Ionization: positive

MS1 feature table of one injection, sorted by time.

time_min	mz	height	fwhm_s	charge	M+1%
19.72	144.958	2.3e5	75	-	-
19.72	173.026	1.6e5	47	-	-
19.77	186.981	4.3e5	28	-	-
19.77	187.081	3.2e5	38	-	-
19.77	433.331	3.0e5	138	-	-
19.77	155.003	2.7e5	38	-	-
19.77	171.060	2.3e5	16	-	-
19.77	174.006	1.7e5	22	-	-
19.83	255.970	3.8e5	38	-	-
19.83	139.988	3.5e5	79	-	-
19.83	171.060	3.2e5	16	-	-
19.83	200.000	3.0e5	75	-	-
19.83	167.530	1.9e5	41	-	-
19.83	250.086	1.6e5	31	-	-
19.88	229.143	3.8e5	19	-	-
19.88	177.992	3.0e5	85	-	-
19.88	130.979	2.5e5	57	-	-
19.88	157.083	2.3e5	113	-	-
19.88	114.984	1.9e5	97	-	-
19.88	229.444	1.5e5	25	-	-
19.93	113.964	4.5e5	38	-	-
19.93	201.976	3.6e5	19	-	-
19.93	203.085	2.5e5	22	-	-
19.93	200.996	1.8e5	28	-	-
19.93	183.078	1.7e5	60	-	-
19.93	130.979	1.5e5	19	-	-
19.98	270.022	4.7e5	79	-	-
19.98	185.985	3.4e5	75	-	-
19.98	178.991	3.2e5	50	-	-
19.98	203.000	3.1e5	63	-	-
19.98	135.101	2.8e5	79	-	-
19.98	197.014	2.6e5	28	-	-
19.98	135.945	2.5e5	75	-	-
19.98	234.018	2.4e5	22	-	-
19.98	139.988	2.2e5	97	-	-
20.03	219.018	6.9e5	19	-	-
20.03	156.991	4.4e5	19	-	-
20.03	186.981	4.3e5	28	-	-
20.03	275.164	2.6e5	28	-	-
20.03	112.018	2.2e5	50	-	-
20.03	188.067	2.1e5	50	-	-
20.03	174.006	1.9e5	19	-	-
20.09	219.027	2.9e5	50	-	-
20.09	216.028	2.8e5	53	-	-
20.09	170.534	2.1e5	50	-	-
20.09	155.995	1.5e5	44	-	-
20.09	118.943	1.4e5	38	-	-
20.14	174.034	5.0e5	57	-	-
20.14	234.018	2.4e5	31	-	-
20.19	111.020	4.2e5	123	-	-
20.19	186.058	3.7e5	35	-	-
20.19	202.016	3.4e5	60	-	-
20.19	182.190	1.8e5	31	-	-
20.19	141.983	1.5e5	47	-	-
20.24	174.021	3.8e5	75	-	-
20.24	241.884	3.5e5	60	-	-
20.24	145.966	1.7e5	22	-	-
20.30	158.525	5.5e5	41	-	-
20.30	186.981	5.2e5	25	-	-
20.30	205.016	3.6e5	110	-	-
20.30	154.990	3.5e5	69	-	-
20.30	225.091	3.1e5	22	-	-
20.30	177.992	3.0e5	101	-	-
20.30	197.014	2.6e5	13	-	-
20.35	170.032	5.1e5	82	-	-
20.35	145.966	2.0e5	79	-	-
20.35	177.055	1.3e5	22	-	-
20.40	177.034	7.6e5	192	-	-
20.40	238.050	7.4e5	57	-	-
20.40	218.044	7.2e5	138	-	-
20.40	201.006	5.0e5	575	-	-
20.40	236.034	5.0e5	104	-	-
20.40	110.020	3.9e5	41	-	-
20.40	288.032	3.9e5	38	-	-
20.40	174.033	3.7e5	22	-	-
20.40	158.974	3.7e5	44	-	-
20.40	255.969	3.7e5	44	-	-
20.40	155.003	3.5e5	35	-	-
20.40	187.082	3.0e5	75	-	-
20.40	199.013	2.7e5	28	-	-
20.40	197.014	2.7e5	44	-	-
20.40	199.975	2.4e5	69	-	-
20.40	193.987	1.7e5	38	-	-
20.40	109.012	1.4e5	63	-	-
20.45	159.969	4.9e5	53	-	-
20.45	202.016	3.2e5	31	-	-
20.45	275.889	3.2e5	85	-	-
20.45	244.058	2.8e5	31	-	-
20.45	200.000	2.7e5	44	-	-
20.45	159.026	2.0e5	35	-	-
20.45	229.097	1.6e5	35	-	-
20.51	203.000	2.9e5	47	-	-
20.51	203.086	2.5e5	16	-	-
20.51	252.102	2.5e5	116	-	-
20.51	188.067	2.4e5	41	-	-
20.51	121.122	2.1e5	79	-	-
20.51	196.006	1.4e5	25	-	-
20.56	219.027	4.5e5	28	-	-
20.56	186.981	3.2e5	50	-	-
20.56	158.986	1.4e5	19	-	-
20.61	201.976	4.0e5	19	-	-
20.61	172.018	2.9e5	145	-	-
20.61	157.083	2.1e5	79	-	-
20.61	225.091	2.0e5	53	-	-
20.61	150.041	1.9e5	38	-	-
20.61	238.450	1.7e5	41	-	-
20.66	199.013	3.3e5	31	-	-
20.66	337.974	2.5e5	47	-	-
20.66	188.067	1.8e5	25	-	-
20.66	253.954	1.8e5	28	-	-
20.72	186.981	5.4e5	25	-	-
20.72	288.032	3.9e5	19	-	-
20.72	207.159	3.8e5	60	-	-
20.72	100.510	3.6e5	82	-	-
20.72	155.003	1.9e5	79	-	-
20.77	156.991	3.5e5	31	-	-
20.77	143.959	2.5e5	25	-	-
20.77	135.101	2.1e5	31	-	-
20.77	176.984	2.0e5	38	-	-
20.82	145.557	5.9e5	13	-	-
20.82	174.034	4.9e5	38	-	-
20.82	158.525	4.8e5	28	-	-
20.82	391.284	3.2e5	72	-	-
20.82	113.060	2.0e5	44	-	-
20.82	179.559	1.6e5	25	-	-
20.82	149.956	1.5e5	35	-	-
20.87	202.016	5.9e5	25	-	-
20.87	238.050	5.4e5	41	-	-
20.87	129.127	5.2e5	9	-	-
20.87	201.976	3.4e5	22	-	-
20.87	126.998	1.7e5	31	-	-
20.93	197.014	3.0e5	53	-	-
20.93	225.091	2.9e5	91	-	-
20.93	135.101	2.7e5	188	-	-
20.93	184.005	2.5e5	13	-	-
20.93	203.081	2.5e5	41	-	-
20.93	171.099	1.9e5	38	-	-
20.93	199.169	1.8e5	13	-	-
20.93	191.036	1.5e5	22	-	-
20.98	214.090	4.5e5	69	-	-
20.98	288.032	4.5e5	16	-	-
20.98	186.058	3.3e5	38	-	-
20.98	185.984	3.0e5	82	-	-
20.98	168.051	2.4e5	107	-	-
20.98	156.010	2.3e5	110	-	-
20.98	170.534	1.7e5	72	-	-
20.98	200.996	1.6e5	44	-	-
21.03	203.081	3.1e5	38	-	-
21.03	140.996	2.4e5	123	-	-
21.03	203.971	2.3e5	66	-	-
21.03	157.083	2.2e5	75	-	-
21.08	182.984	6.0e5	16	-	-
21.08	186.981	4.7e5	31	-	-
21.08	158.525	4.6e5	44	-	-
21.08	255.970	3.8e5	69	-	-
21.08	187.082	3.6e5	31	-	-
21.08	216.028	2.9e5	66	-	-
21.08	170.534	2.8e5	82	-	-
21.08	203.000	2.7e5	53	-	-
21.08	134.987	2.3e5	91	-	-
21.08	202.996	2.0e5	28	-	-
21.08	160.985	1.9e5	41	-	-
21.14	185.985	4.0e5	57	-	-
21.14	239.161	3.4e5	25	-	-
21.14	154.990	2.9e5	38	-	-
21.14	229.444	2.2e5	28	-	-
21.14	115.964	1.7e5	28	-	-
21.14	145.954	1.6e5	88	-	-
21.14	121.020	1.4e5	22	-	-
21.19	112.018	2.6e5	57	-	-
21.19	234.018	2.3e5	57	-	-
21.19	199.013	2.3e5	19	-	-
21.19	107.541	2.1e5	47	-	-
21.19	152.477	1.5e5	25	-	-
21.24	270.022	4.6e5	35	-	-
21.24	156.011	3.7e5	66	-	-
21.24	275.164	3.5e5	63	-	-
21.24	130.979	2.3e5	35	-	-
21.29	170.033	6.9e5	63	-	-
21.29	158.974	3.4e5	97	-	-
21.29	139.988	2.7e5	31	-	-
21.29	183.078	2.4e5	88	-	-
21.29	391.284	2.0e5	16	-	-
21.29	158.986	1.7e5	31	-	-
21.35	221.042	6.3e5	28	-	-
21.35	275.889	2.5e5	60	-	-
21.35	388.121	2.2e5	28	-	-
21.40	199.169	6.1e5	13	-	-
21.40	218.044	4.9e5	53	-	-
21.40	202.012	3.1e5	44	-	-
21.40	156.990	2.8e5	75	-	-
21.45	182.985	7.4e5	38	-	-
21.45	177.034	6.2e5	91	-	-
21.45	111.117	3.5e5	9	-	-
21.45	185.985	3.1e5	63	-	-
21.45	229.097	3.1e5	88	-	-
21.45	110.020	2.9e5	53	-	-
21.45	184.006	2.7e5	22	-	-
21.45	252.973	2.0e5	53	-	-
21.45	229.141	2.0e5	19	-	-
21.45	172.006	1.7e5	44	-	-
21.45	158.986	1.7e5	72	-	-
21.50	186.981	4.7e5	47	-	-
21.50	143.959	4.1e5	41	-	-
21.50	100.510	3.9e5	50	-	-
21.50	219.027	3.7e5	75	-	-
21.50	337.975	3.0e5	85	-	-
21.50	177.992	2.9e5	22	-	-
21.55	201.976	4.5e5	38	-	-
21.55	187.081	2.9e5	88	-	-
21.55	144.958	2.7e5	75	-	-
21.55	130.979	2.4e5	72	-	-
21.55	159.026	2.1e5	94	-	-
21.55	150.021	2.0e5	41	-	-
21.55	109.012	1.4e5	57	-	-
21.61	186.058	3.6e5	44	-	-
21.61	113.964	3.5e5	31	-	-
21.61	200.000	2.4e5	66	-	-
21.61	223.064	2.1e5	53	-	-
21.66	215.164	7.9e5	9	-	-
21.66	237.146	4.5e5	13	-	-
21.71	145.557	4.1e5	50	-	-
21.71	111.020	3.4e5	53	-	-
21.71	159.969	3.2e5	122	-	-
21.71	197.014	3.1e5	25	-	-
21.71	135.945	2.6e5	50	-	-
21.71	110.020	2.5e5	31	-	-
21.76	111.020	4.9e5	47	-	-
21.76	202.016	4.4e5	88	-	-
21.76	270.022	4.0e5	41	-	-
21.76	149.519	3.3e5	107	-	-
21.76	139.988	3.0e5	16	-	-
21.82	201.976	4.8e5	25	-	-
21.82	186.058	3.9e5	22	-	-
21.82	199.013	3.4e5	66	-	-
21.82	174.021	2.2e5	72	-	-
21.82	284.911	2.0e5	60	-	-
21.82	179.559	2.0e5	50	-	-
21.87	160.985	3.1e5	44	-	-
21.87	203.081	3.0e5	44	-	-
21.87	200.000	2.3e5	16	-	-
21.87	126.998	2.0e5	31	-	-
21.92	170.534	2.6e5	185	-	-
21.92	139.988	2.5e5	144	-	-
21.92	157.083	2.5e5	31	-	-
21.92	188.067	2.1e5	75	-	-
21.92	140.996	1.9e5	35	-	-
21.97	234.018	2.0e5	63	-	-
21.97	321.894	1.9e5	25	-	-
22.03	174.034	4.5e5	57	-	-
22.03	156.991	3.5e5	44	-	-
22.03	178.991	3.2e5	107	-	-
22.03	241.884	3.0e5	72	-	-
22.03	229.141	2.4e5	50	-	-
22.03	139.988	2.1e5	22	-	-
22.03	171.099	2.0e5	110	-	-
22.03	145.954	1.9e5	25	-	-
22.03	238.449	1.7e5	28	-	-
22.03	189.097	1.5e5	31	-	-
22.03	172.006	1.5e5	44	-	-
22.03	175.018	1.3e5	22	-	-
22.08	288.032	4.3e5	69	-	-
22.08	216.028	2.7e5	47	-	-
22.08	174.006	2.4e5	25	-	-
22.08	150.041	2.4e5	50	-	-
22.08	175.977	1.9e5	57	-	-
22.13	184.985	7.9e5	19	-	-
22.13	170.096	7.8e5	16	-	-
22.13	170.095	5.5e5	9	-	-
22.13	158.974	3.3e5	41	-	-
22.13	149.519	3.3e5	116	-	-
22.13	275.889	2.9e5	47	-	-
22.13	135.102	2.3e5	47	-	-
22.13	168.051	2.3e5	50	-	-
22.13	292.084	2.0e5	50	-	-
22.18	154.990	2.3e5	160	-	-
22.18	196.006	2.0e5	28	-	-
22.18	388.121	1.9e5	35	-	-
22.18	402.136	1.7e5	25	-	-
22.23	101.149	5.7e5	198	-	-
22.23	177.034	5.3e5	44	-	-
22.23	236.034	4.1e5	41	-	-
22.23	391.284	3.1e5	19	-	-
22.23	110.020	2.7e5	19	-	-
22.23	202.996	2.1e5	35	-	-
22.23	142.979	1.5e5	22	-	-
22.29	238.050	6.6e5	66	-	-
22.29	186.981	4.5e5	38	-	-
22.29	253.180	3.0e5	22	-	-
22.29	156.990	2.9e5	72	-	-
22.29	155.003	2.9e5	85	-	-
22.29	113.060	2.0e5	25	-	-
22.29	183.078	1.8e5	19	-	-
22.34	174.034	5.4e5	53	-	-
22.34	270.022	4.4e5	25	-	-
22.34	186.058	4.2e5	38	-	-
22.34	156.011	3.8e5	63	-	-
22.34	174.021	3.5e5	69	-	-
22.34	187.082	3.0e5	22	-	-
22.34	143.959	3.0e5	72	-	-
22.34	203.085	2.7e5	148	-	-
22.34	200.001	2.2e5	22	-	-
22.34	121.122	2.0e5	63	-	-
22.34	121.020	1.7e5	47	-	-
22.39	420.319	5.7e5	148	-	-
22.39	201.976	5.6e5	35	-	-
22.39	211.092	2.3e5	60	-	-
22.39	252.102	1.9e5	57	-	-
22.39	1499.780	1.7e5	38	-	-
22.44	182.984	6.4e5	22	-	-
22.44	100.510	4.2e5	75	-	-
22.44	154.990	3.5e5	94	-	-
22.44	201.102	1.8e5	63	-	-
22.44	167.530	1.6e5	22	-	-
22.50	218.044	4.7e5	19	-	-
22.50	159.969	4.0e5	88	-	-
22.50	172.956	3.3e5	113	-	-
22.50	112.018	2.9e5	31	-	-
22.50	275.164	2.8e5	44	-	-
22.50	134.987	2.5e5	44	-	-
22.50	135.945	1.6e5	13	-	-
22.50	1493.769	1.5e5	38	-	-
22.55	156.991	4.8e5	53	-	-
22.55	178.991	4.0e5	38	-	-
22.55	205.016	3.9e5	60	-	-
22.55	219.027	3.8e5	22	-	-
22.55	177.992	2.8e5	75	-	-
22.55	141.983	2.6e5	88	-	-
22.55	293.175	1.9e5	22	-	-
22.60	255.970	3.6e5	53	-	-
22.60	241.884	3.2e5	41	-	-
22.60	203.000	2.4e5	60	-	-
22.60	152.477	1.7e5	25	-	-
22.65	143.959	3.4e5	47	-	-
22.65	154.990	3.4e5	44	-	-
22.65	207.159	2.9e5	113	-	-
22.65	237.185	2.8e5	25	-	-
22.65	433.331	2.7e5	69	-	-
22.65	176.984	2.2e5	60	-	-
22.65	1494.714	1.6e5	31	-	-
22.65	1494.005	1.5e5	22	-	-
22.65	1497.356	1.2e5	22	-	-
22.71	225.091	3.8e5	38	-	-
22.71	111.020	3.2e5	132	-	-
22.71	275.889	2.6e5	41	-	-
22.71	113.060	1.7e5	31	-	-
22.76	288.032	3.7e5	53	-	-
22.76	202.012	2.9e5	31	-	-
22.76	100.510	2.8e5	267	-	-
22.76	197.014	2.8e5	63	-	-
22.76	139.988	2.7e5	69	-	-
22.76	203.971	2.3e5	38	-	-
22.76	199.975	2.0e5	19	-	-
22.76	130.979	1.9e5	25	-	-
22.76	1497.417	1.4e5	38	-	-
22.81	221.043	5.7e5	31	-	-
22.81	270.022	4.3e5	53	-	-
22.81	156.011	3.3e5	69	-	-
22.81	203.085	2.3e5	31	-	-
22.81	203.081	2.2e5	35	-	-
22.81	112.018	2.1e5	31	-	-
22.86	202.077	7.7e5	16	-	-
22.86	218.044	4.8e5	35	-	-
22.86	238.050	4.7e5	53	-	-
22.86	111.020	4.2e5	44	-	-
22.86	160.985	2.3e5	63	-	-
22.86	337.975	2.1e5	28	-	-
22.86	199.013	1.9e5	41	-	-
22.86	196.006	1.4e5	41	-	-
22.91	145.556	2.2e5	50	-	-
22.91	252.973	1.4e5	28	-	-
22.97	186.981	6.4e5	13	-	-
22.97	201.976	5.6e5	35	-	-
22.97	236.034	5.4e5	38	-	-
22.97	185.985	3.5e5	47	-	-
22.97	234.019	2.9e5	66	-	-
22.97	172.977	2.7e5	41	-	-
22.97	155.003	2.5e5	60	-	-
22.97	255.970	2.5e5	28	-	-
22.97	158.974	2.4e5	44	-	-
22.97	188.054	2.3e5	60	-	-
22.97	183.078	2.1e5	50	-	-
23.02	145.554	8.1e5	25	-	-
23.02	113.964	5.0e5	13	-	-
23.02	186.058	3.1e5	38	-	-
23.07	391.228	3.2e5	47	-	-
23.07	175.018	2.2e5	22	-	-
23.07	145.966	1.6e5	47	-	-
23.07	159.544	1.6e5	25	-	-
23.12	200.200	4.0e5	13	-	-
23.12	157.083	2.9e5	35	-	-
23.12	200.000	2.0e5	28	-	-
23.12	236.034	2.0e5	38	-	-
23.18	111.020	4.7e5	66	-	-
23.18	391.284	2.7e5	47	-	-
23.18	168.051	2.5e5	69	-	-
23.18	187.082	2.2e5	13	-	-
23.18	197.014	2.1e5	38	-	-
23.18	229.141	1.9e5	41	-	-
23.18	145.966	1.7e5	31	-	-
